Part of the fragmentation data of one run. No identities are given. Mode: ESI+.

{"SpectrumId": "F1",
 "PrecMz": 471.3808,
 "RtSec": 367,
 "moz": [471.3783, 311.2955, 219.1577, 143.0916, 190.1303, 170.0863, 386.4141, 140.0752, 145.1044, 224.2248, 433.2681, 438.1230, 369.3544, 351.2292, 368.3536],
 "relInt": [100, 11, 8, 8, 8, 8, 8, 7, 7, 7, 7, 7, 6, 5, 5]}

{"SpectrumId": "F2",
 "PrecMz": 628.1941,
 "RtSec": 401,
 "moz": [355.0705, 299.0639, 223.0637, 225.0440, 356.0692, 331.1053, 285.0125, 373.0790, 359.0280, 371.1017, 167.0564, 149.0439, 372.1025, 266.9987, 429.0908, 281.0543, 357.0671, 314.2959],
 "relInt": [100, 76, 62, 48, 42, 35, 35, 28, 25, 25, 25, 20, 18, 17, 17, 16, 16, 16]}

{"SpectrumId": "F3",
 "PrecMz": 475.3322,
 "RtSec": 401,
 "moz": [258.1858, 259.1919, 215.1335, 97.0995, 106.0691, 228.1378, 184.0726, 109.0971, 229.1297, 413.2482, 264.1241, 216.1392, 228.1090, 261.0940, 173.8808, 243.1659, 258.2613, 375.2998],
 "relInt": [100, 24, 11, 10, 10, 10, 9, 9, 8, 8, 7, 7, 7, 7, 7, 7, 7, 7]}

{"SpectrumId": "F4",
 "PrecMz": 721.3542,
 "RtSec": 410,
 "moz": [721.3542, 184.0736, 185.0799, 454.9968, 153.0076, 130.0558, 718.4810, 113.0721, 119.0888, 285.0341, 651.4061, 562.0898, 641.4170, 719.5186, 125.0007, 233.1653, 447.2946, 81.8895],
 "relInt": [100, 37, 8, 7, 7, 6, 6, 5, 5, 5, 5, 5, 5, 5, 5, 5, 5, 5]}

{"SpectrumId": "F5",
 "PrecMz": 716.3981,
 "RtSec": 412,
 "moz": [119.0857, 184.0764, 303.1805, 91.0565, 133.0642, 171.0178, 120.0878, 111.0398, 699.3647, 251.1113, 133.1050, 431.2245, 418.2325, 305.1732, 700.3879, 135.0854, 211.0512, 221.1053],
 "relInt": [100, 14, 13, 10, 9, 8, 8, 7, 7, 7, 7, 6, 6, 6, 5, 5, 5, 5]}

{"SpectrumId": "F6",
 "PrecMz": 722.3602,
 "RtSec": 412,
 "moz": [722.3561, 184.0761, 587.2785, 189.1047, 719.4048, 146.1087, 119.0860, 120.0925, 147.0659, 286.2795, 672.8396, 117.0946, 118.0966, 564.0886, 592.4304, 159.0493, 109.0970, 265.0472],
 "relInt": [100, 32, 12, 11, 10, 10, 9, 8, 8, 8, 8, 8, 8, 8, 8, 8, 7, 7]}

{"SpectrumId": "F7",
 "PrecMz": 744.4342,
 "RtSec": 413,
 "moz": [184.0730, 119.0869, 133.0630, 185.0777, 699.3564, 120.0863, 235.1125, 251.1061, 117.0882, 303.1795, 249.0505, 329.1319, 742.4954, 83.0541, 148.0093, 160.0476, 103.0534, 181.1024],
 "relInt": [100, 42, 15, 13, 11, 9, 9, 9, 9, 9, 9, 9, 9, 9, 9, 9, 8, 8]}

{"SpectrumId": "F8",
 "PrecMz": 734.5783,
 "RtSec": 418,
 "moz": [184.0743, 554.5117, 282.2817, 272.2618, 572.5228, 185.0744, 264.2732, 319.3003, 300.2915, 254.2482, 536.5010, 556.5268, 574.5178, 555.5105, 284.2916, 280.3134, 732.4992, 264.1920],
 "relInt": [100, 35, 32, 15, 15, 15, 12, 12, 11, 10, 10, 10, 10, 9, 8, 8, 8, 7]}

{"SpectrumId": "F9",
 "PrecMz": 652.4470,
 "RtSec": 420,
 "moz": [218.1544, 435.2993, 436.3008, 219.1578, 264.2704, 636.6248, 284.2976, 252.2750, 254.2883, 634.6372, 184.0778, 437.3021, 220.1671, 282.2839, 266.2847, 585.3511, 262.2633, 292.2962],
 "relInt": [100, 89, 27, 22, 19, 15, 13, 12, 11, 10, 9, 9, 9, 9, 8, 8, 7, 7]}

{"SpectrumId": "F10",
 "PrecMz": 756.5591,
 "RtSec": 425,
 "moz": [184.0738, 756.5579, 146.9727, 688.6287, 465.2825, 490.9839, 126.0247, 307.0547, 330.1911, 480.2788, 117.0946, 328.2941, 128.1101, 306.2805, 310.2032, 462.2782, 695.4658, 435.2522],
 "relInt": [100, 97, 12, 9, 7, 7, 7, 7, 7, 7, 7, 7, 6, 6, 6, 6, 6, 5]}

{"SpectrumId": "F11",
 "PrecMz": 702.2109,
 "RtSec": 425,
 "moz": [355.0697, 299.0620, 184.0756, 359.0308, 223.0629, 341.0148, 373.0823, 303.0193, 360.0276, 167.0565, 371.0961, 225.0464, 429.0891, 361.0324, 356.0671, 357.0670, 149.0426, 377.0336],
 "relInt": [100, 60, 56, 50, 42, 34, 32, 27, 26, 26, 25, 24, 19, 17, 15, 14, 13, 13]}

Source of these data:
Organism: Mus musculus
MS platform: impact
Material: feces
Genotype: ApoE knockout
Title: ApoE-Knockout Mice Hypoxia Antibiotics
Accession: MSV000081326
